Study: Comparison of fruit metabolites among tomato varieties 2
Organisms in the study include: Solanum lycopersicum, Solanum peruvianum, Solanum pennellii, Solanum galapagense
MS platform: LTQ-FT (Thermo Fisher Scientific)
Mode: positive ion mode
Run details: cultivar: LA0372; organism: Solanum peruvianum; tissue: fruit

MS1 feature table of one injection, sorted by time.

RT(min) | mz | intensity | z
29.42 | 539.611 | 1.1e4 | -
29.42 | 198.185 | 1.1e4 | -
29.42 | 380.042 | 7.5e3 | -
29.42 | 199.029 | 6.4e3 | -
29.46 | 1120.723 | 7.6e3 | -
29.46 | 541.274 | 7.6e3 | -
29.49 | 249.206 | 2.7e4 | -
29.52 | 469.353 | 3.4e4 | -
29.52 | 1101.658 | 6.6e3 | -
29.52 | 377.046 | 6.0e3 | -
29.61 | 249.206 | 2.9e4 | -
29.61 | 1119.724 | 2.7e4 | -
29.64 | 309.997 | 1.6e4 | -
29.68 | 382.029 | 1.5e4 | -
29.68 | 756.553 | 5.7e3 | -
29.68 | 378.046 | 4.5e3 | -
29.71 | 142.097 | 4.9e4 | -
29.71 | 611.286 | 3.4e4 | -
29.71 | 610.211 | 7.8e3 | -
29.74 | 540.603 | 1.1e4 | -
29.74 | 1118.686 | 6.1e3 | -
29.78 | 249.206 | 2.8e4 | -
29.78 | 610.273 | 2.8e4 | -
29.81 | 266.232 | 3.5e4 | -
29.81 | 539.603 | 1.1e4 | -
29.91 | 266.232 | 2.9e4 | -
29.91 | 541.615 | 1.1e4 | -
30.01 | 380.041 | 7.7e3 | -
30.05 | 266.232 | 2.9e4 | -
30.05 | 545.943 | 9.8e3 | -
30.05 | 1118.685 | 6.8e3 | -
30.08 | 377.041 | 6.7e4 | -
30.08 | 236.178 | 4.6e3 | -
30.12 | 1120.727 | 7.8e3 | -
30.15 | 250.209 | 7.1e3 | -
30.18 | 359.750 | 1.3e4 | -
30.18 | 359.740 | 7.9e3 | -
30.18 | 540.602 | 7.9e3 | -
30.18 | 1123.641 | 7.8e3 | -
30.25 | 239.212 | 1.3e4 | -
